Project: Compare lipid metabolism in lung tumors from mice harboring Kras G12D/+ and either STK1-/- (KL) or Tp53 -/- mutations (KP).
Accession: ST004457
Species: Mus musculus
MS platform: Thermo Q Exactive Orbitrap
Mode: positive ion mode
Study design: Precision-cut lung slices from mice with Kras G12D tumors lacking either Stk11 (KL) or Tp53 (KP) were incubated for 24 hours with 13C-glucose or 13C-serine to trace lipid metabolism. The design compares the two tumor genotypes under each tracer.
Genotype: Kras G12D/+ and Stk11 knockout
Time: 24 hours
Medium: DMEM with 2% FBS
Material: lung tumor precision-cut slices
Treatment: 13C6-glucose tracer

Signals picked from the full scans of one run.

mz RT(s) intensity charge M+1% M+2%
838.559 765 6.8e5 - - -
816.588 765 6.6e5 - - -
784.583 765 6.6e6 - - -
774.540 765 4.3e6 1 50 -
802.574 765 2.3e6 1 51 -
577.572 765 1.6e6 - - -
565.532 765 1.4e6 - - -
857.711 765 1.3e6 1 74 -
582.589 765 1.3e6 - - -
687.628 765 1.2e6 1 69 -
1536.226 765 1.1e6 - - -
876.668 765 1.0e6 - - -
589.613 765 8.3e5 - - -
626.513 765 6.3e5 - - -
545.496 765 6.2e5 - - -
575.566 766 2.9e6 1 38 -
541.482 766 2.6e6 1 40 -
585.599 766 2.4e6 1 32 -
530.495 766 2.3e6 - - -
567.539 766 2.1e6 - - -
568.542 766 1.5e6 - - -
587.606 766 1.5e6 - - -
1482.121 766 1.4e6 1 57 -
623.503 766 1.2e6 1 60 -
566.536 766 9.0e5 - - -
645.527 766 7.9e5 - - -
814.558 766 6.5e5 - - -
536.515 766 7.0e6 1 52 -
534.509 766 5.9e6 1 55 -
573.559 766 4.7e6 1 33 -
550.562 766 4.6e6 - - -
548.556 766 4.3e6 1 46 -
546.549 766 4.2e6 - - -
571.552 766 3.9e6 1 48 -
532.502 766 3.3e6 - - -
544.542 766 3.2e6 - - -
542.535 766 3.1e6 1 47 -
552.569 766 3.0e6 1 25 -
569.546 766 3.0e6 - - -
533.505 766 2.6e6 - - -
641.514 766 2.3e6 1 51 -
545.545 766 2.1e6 - - -
529.492 766 1.9e6 - - -
581.586 766 1.9e6 - - -
570.549 766 1.9e6 - - -
579.579 766 1.5e6 1 58 -
1507.126 766 1.4e6 1 46 -
855.688 766 9.5e5 - - -
1492.159 766 9.0e5 1 69 -
853.681 766 8.4e5 - - -
889.651 766 6.7e5 - - -
599.610 767 6.2e6 1 40 10
540.529 767 5.8e6 1 30 -
581.599 767 5.4e6 1 48 37
531.499 767 1.9e6 - - -
563.464 767 1.5e6 - - -
544.493 767 1.5e6 - - -
554.576 767 1.5e6 - - -
599.534 767 8.5e5 - - -
851.675 767 7.7e5 - - -
1548.251 767 7.6e5 - - -
578.576 767 6.7e5 - - -
587.540 767 6.3e5 - - -
644.523 767 1.6e6 - - -
566.474 767 9.3e5 - - -
547.552 768 2.1e6 - - -
1554.223 768 1.9e6 - - -
1540.164 768 1.7e6 1 104 -
807.634 768 1.4e6 1 64 -
551.566 768 1.3e6 - - -
596.524 768 1.1e6 - - -
598.604 768 6.3e5 - - -
617.513 768 4.2e6 1 44 -
800.634 768 2.9e6 - - -
620.523 768 1.8e6 1 40 -
639.496 768 1.1e6 - - -
759.653 768 6.1e5 - - -
1542.182 769 2.4e6 1 103 47
613.555 769 1.0e6 - - -
800.656 769 4.8e6 - - -
1550.209 769 4.4e6 1 93 55
797.645 769 3.0e6 - - -
1522.176 769 2.5e6 - - -
1563.241 769 1.6e6 1 75 -
846.636 769 1.4e6 1 64 -
1498.118 769 1.4e6 1 57 101
1555.226 769 1.1e6 1 71 -
1600.224 769 1.1e6 1 97 -
1610.246 769 1.0e6 - - -
1603.237 769 7.7e5 - - -
844.605 769 6.1e5 - - -
803.666 770 5.8e6 1 77 82
802.662 770 4.9e6 - - -
801.659 770 4.6e6 - - -
798.649 770 4.2e6 - - -
799.652 770 3.7e6 - - -
807.680 770 3.4e6 1 35 39
605.550 770 3.3e6 1 55 -
1584.231 770 3.3e6 1 93 47
1560.230 770 2.9e6 1 90 54
1573.261 770 2.1e6 1 104 54
602.513 770 1.8e6 - - -
1492.129 770 1.6e6 1 91 67
704.577 770 7.2e5 - - -
1631.257 770 7.0e5 1 106 -
702.320 770 6.2e5 - - -
1534.174 770 2.7e6 1 89 60
733.583 770 1.9e6 - - -
592.566 770 9.6e5 - - -
515.412 770 8.1e5 - - -
1474.119 770 7.4e5 - - -
574.555 770 7.4e5 - - -
756.602 770 7.3e5 - - -
817.712 770 6.8e5 - - -
712.569 770 6.8e5 - - -
1566.182 771 1.4e6 1 75 58
1546.189 771 1.0e6 - - -
1524.134 771 7.0e5 1 95 59
1523.177 771 2.3e6 - - -
1611.247 771 1.2e6 1 45 41
759.610 771 1.2e6 - - -
1584.191 771 9.8e5 1 96 79
655.565 771 7.6e5 - - -
1626.240 772 2.0e6 1 106 -
776.635 772 1.5e6 - - -
716.558 772 4.1e6 1 48 -
1557.231 772 2.2e6 - - -
808.666 772 1.7e6 - - -
758.607 772 1.5e6 - - -
1625.340 772 1.3e6 1 39 -
1607.244 772 1.2e6 1 138 -
818.566 772 1.1e6 1 46 -
732.580 772 8.8e5 - - -
813.608 773 1.9e6 - - -
823.708 773 1.6e6 - - -
711.566 773 1.6e6 - - -
709.560 773 1.3e6 - - -
821.701 773 1.2e6 1 81 -
597.487 773 7.4e5 - - -
1590.247 773 6.9e5 - - -
1622.330 773 5.9e6 1 103 67
817.687 773 3.8e6 1 47 -
599.575 773 2.5e6 - - -
829.728 773 1.4e6 1 46 43
849.624 773 1.2e6 - - -
826.572 773 1.0e6 1 50 -
1649.294 773 1.0e6 1 148 78
614.514 773 8.9e5 1 52 -
820.697 773 7.3e5 - - -
1565.237 774 1.1e6 1 96 60
1545.231 774 9.4e5 1 103 66
603.588 774 8.3e5 - - -
1584.289 774 6.9e5 - - -
708.556 774 3.0e6 - - -
601.582 774 2.5e6 - - -
825.715 774 1.9e6 1 56 94
946.719 774 1.4e6 1 55 -
824.711 774 1.1e6 - - -
784.604 774 1.0e6 1 55 -
591.548 774 7.0e5 - - -
567.498 775 7.3e6 1 41 9
776.616 775 3.9e6 - - -
562.531 775 3.0e6 1 43 -
564.538 775 2.7e6 1 41 -
570.508 775 2.3e6 1 48 -
595.561 775 2.1e6 - - -
597.568 775 2.0e6 - - -
598.571 775 1.8e6 - - -
596.565 775 1.4e6 - - -
559.521 775 1.1e6 - - -
600.579 775 9.9e5 - - -
1625.292 775 9.5e5 - - -
593.555 775 9.5e5 - - -
592.551 775 7.1e5 - - -
566.544 776 2.4e6 - - -
560.524 776 1.8e6 1 56 -
850.630 776 1.2e6 - - -
556.511 776 7.5e5 - - -
594.558 776 6.9e5 - - -
589.480 776 6.5e6 1 40 11
781.595 776 3.7e6 - - -
592.490 776 1.7e6 1 41 -
783.601 776 1.6e6 - - -
605.454 776 1.1e6 - - -
558.518 776 9.6e5 - - -
1075.842 776 7.3e5 1 69 -
580.606 776 6.1e5 - - -
1339.882 777 2.7e6 1 72 -
792.590 777 1.5e6 - - -
557.514 777 7.7e5 - - -
1155.971 777 7.3e5 1 45 -
972.734 777 4.8e6 1 59 21
820.584 777 1.5e6 1 45 -
600.570 778 1.6e6 - - -
826.632 778 1.3e6 1 61 -
790.575 778 1.1e6 1 55 -
764.522 778 6.6e5 - - -
862.632 778 6.1e6 1 61 -
673.590 778 3.7e6 - - -
773.588 778 3.7e6 - - -
671.584 778 3.1e6 1 58 -
675.597 778 2.9e6 1 37 -
760.621 778 2.7e6 1 51 -
618.581 778 2.2e6 1 41 -
679.469 778 1.8e6 - - -
667.570 778 1.4e6 - - -
668.573 778 1.2e6 - - -
590.514 778 1.1e6 1 52 -
721.608 778 1.1e6 - - -
793.593 778 7.8e5 - - -
828.692 778 7.6e5 1 73 -
666.566 778 7.2e5 - - -
756.552 779 1.7e6 - - -
682.479 779 1.0e6 1 70 -
573.487 779 9.9e5 1 37 -
626.513 779 5.4e6 1 41 11
670.580 779 1.3e6 - - -
718.598 779 8.1e5 1 58 -
872.652 779 7.2e5 - - -
666.505 780 6.8e6 1 40 11
772.585 780 6.1e6 - - -
621.485 780 5.4e6 1 46 -
581.493 780 2.2e6 1 43 -
669.577 780 1.6e6 - - -
674.593 780 1.4e6 - - -
677.603 780 1.2e6 - - -
775.594 780 1.1e6 1 51 -
774.590 780 1.1e6 - - -
704.578 780 8.6e5 - - -
754.536 780 6.2e5 - - -
837.546 780 1.0e6 1 61 -
791.681 780 1.0e6 1 46 -
637.459 780 9.9e5 1 38 -
789.547 781 7.6e5 - - -
640.529 781 6.9e5 - - -
915.667 781 6.3e5 - - -
888.647 782 2.8e6 1 61 -
791.562 782 2.0e6 - - -
846.599 782 1.8e6 1 53 -
836.542 782 1.7e6 - - -
860.613 782 1.0e6 - - -
804.626 782 9.3e5 - - -
836.614 782 2.7e6 1 62 -
857.710 782 1.4e6 1 65 -
1579.425 782 8.3e5 - - -
826.673 782 7.8e5 - - -
823.660 782 6.5e5 - - -
757.555 782 6.2e5 - - -
1572.428 783 3.9e6 1 130 -
813.547 783 1.3e6 - - -
848.652 783 3.4e6 1 58 21
839.690 783 1.9e6 - - -
642.566 783 8.3e5 - - -
647.583 784 1.5e6 - - -
844.604 784 1.1e6 1 53 -
531.462 784 1.1e6 - - -
641.563 784 7.7e5 - - -
644.574 784 7.5e5 - - -
642.505 784 6.1e6 1 42 6
704.559 784 3.4e6 1 47 -
756.591 784 3.2e6 1 42 -
1577.426 784 2.8e6 - - -
655.469 784 2.7e6 1 37 -
777.620 784 1.9e6 - - -
649.590 784 1.7e6 1 57 -
651.597 784 1.2e6 - - -
646.580 784 1.1e6 - - -
643.570 784 9.5e5 - - -
827.675 784 6.5e5 1 75 -
592.530 785 2.7e6 1 37 -
804.590 785 2.4e6 1 64 -
689.644 785 2.0e6 1 46 -
788.544 785 1.3e6 - - -
780.625 785 1.3e6 - - -
645.577 785 1.1e6 - - -
648.587 785 1.0e6 - - -
878.684 785 9.6e5 1 61 -
694.597 785 9.2e5 1 51 -
658.480 785 9.2e5 1 45 -
838.559 785 8.2e5 - - -
664.623 785 6.5e5 1 50 -
865.651 785 5.3e6 - - -
801.646 785 1.2e6 - - -
780.553 785 7.4e5 - - -
705.485 785 7.3e5 - - -
817.705 785 6.6e5 - - -
1578.425 786 1.7e6 - - -
1574.428 787 6.1e6 1 84 -
537.487 787 4.0e6 1 40 -
1048.758 787 8.3e5 1 77 -
652.528 787 8.1e5 1 59 -
814.559 787 7.3e5 - - -
689.511 787 5.6e6 1 41 12
596.524 787 5.5e6 1 36 -
623.583 787 4.9e6 1 49 -
642.545 787 4.6e6 1 51 13
667.529 787 4.5e6 1 52 13
627.597 787 3.4e6 1 37 -
666.579 787 2.8e6 1 38 -
812.543 787 2.7e6 - - -
866.654 787 2.5e6 1 79 -
692.521 787 2.4e6 1 44 -
622.580 787 2.4e6 - - -
572.525 787 2.3e6 1 46 -
629.604 787 2.2e6 - - -
540.497 787 1.9e6 1 34 -
619.570 787 1.9e6 - - -
634.480 787 1.6e6 - - -
620.573 787 1.6e6 - - -
591.557 787 1.2e6 - - -
697.607 787 9.8e5 1 58 -
1208.003 787 8.8e5 1 78 -
781.630 787 8.6e5 - - -
702.562 787 7.4e5 - - -
647.500 787 6.1e5 - - -
625.590 788 5.8e6 - - -
631.469 788 3.2e6 1 39 -
649.518 788 2.3e6 1 56 -
592.560 788 2.1e6 1 35 -
670.539 788 1.9e6 1 49 -
1576.427 788 4.4e6 - - -
621.577 788 3.5e6 - - -
710.571 788 2.7e6 1 64 -
588.547 788 2.5e6 1 51 -
798.601 788 2.1e6 - - -
785.579 788 1.1e6 - - -
594.566 788 1.1e6 - - -
1211.012 788 1.1e6 1 66 -
759.653 788 6.1e5 1 76 -
810.636 788 6.1e5 - - -
590.553 789 2.5e6 - - -
586.540 789 1.6e6 - - -
706.575 789 9.5e5 1 53 -
582.526 789 6.4e5 - - -
751.630 790 2.9e6 - - -
1122.773 790 2.8e6 1 72 28
829.679 790 2.1e6 1 57 -
635.483 790 6.5e5 - - -
802.632 790 6.1e6 1 51 -
819.704 790 3.5e6 1 42 37
843.657 790 3.1e6 1 58 43
823.717 790 1.9e6 1 57 109
872.615 790 1.2e6 1 79 -
753.636 790 7.6e5 - - -
1544.254 790 6.5e5 1 53 -
775.631 790 6.4e5 - - -
827.730 791 2.4e6 1 49 77
805.642 791 1.3e6 - - -
831.744 791 1.2e6 1 49 48
818.700 792 3.5e6 - - -
914.663 792 2.2e6 1 60 22
752.634 792 1.2e6 - - -
1460.143 792 1.1e6 1 93 57
860.729 792 1.1e6 - - -
675.606 792 7.0e5 1 56 87
1510.157 792 6.4e5 1 138 85
620.597 793 1.6e6 1 49 -
587.547 793 1.1e6 - - -
681.484 793 1.0e6 1 42 -
640.530 793 9.1e5 1 37 -
646.539 793 6.4e6 1 40 10
665.511 793 5.1e6 1 44 11
625.519 793 5.0e6 1 49 12
628.528 793 3.3e6 1 43 -
668.521 793 2.7e6 1 39 11
806.603 793 1.8e6 - - -
802.572 793 1.3e6 1 70 -
1000.758 793 1.1e6 1 53 -
825.683 794 5.5e6 1 57 20
698.254 794 3.5e6 1 53 35
664.623 794 3.1e6 1 44 12
666.545 794 1.7e6 1 39 -
859.726 794 1.4e6 - - -
713.581 794 1.4e6 1 47 -
1098.773 794 1.3e6 1 90 34
613.519 794 1.3e6 1 58 -
608.527 794 1.2e6 - - -
1136.802 794 8.1e5 1 63 -
1280.351 794 6.2e5 1 53 -
598.540 795 3.9e6 1 45 10
1276.353 795 9.8e5 - - -
806.645 795 8.2e5 1 54 -
641.511 795 7.1e6 1 40 -
784.666 795 6.4e6 1 51 13
848.615 795 4.1e6 1 62 18
563.503 795 3.7e6 1 40 -
644.521 795 2.4e6 1 41 -
566.513 795 1.5e6 1 30 -
766.654 795 1.4e6 1 49 -
775.667 795 1.2e6 1 44 -
619.529 796 6.5e6 1 37 11
622.539 796 2.5e6 1 38 -
657.485 796 1.3e6 - - -
847.639 796 1.2e6 - - -
626.572 796 1.2e6 1 48 -
621.485 796 1.1e6 1 46 -
828.647 796 9.6e5 1 54 26
762.528 796 8.4e5 - - -
614.586 796 6.2e5 - - -
890.662 796 5.4e6 1 57 23
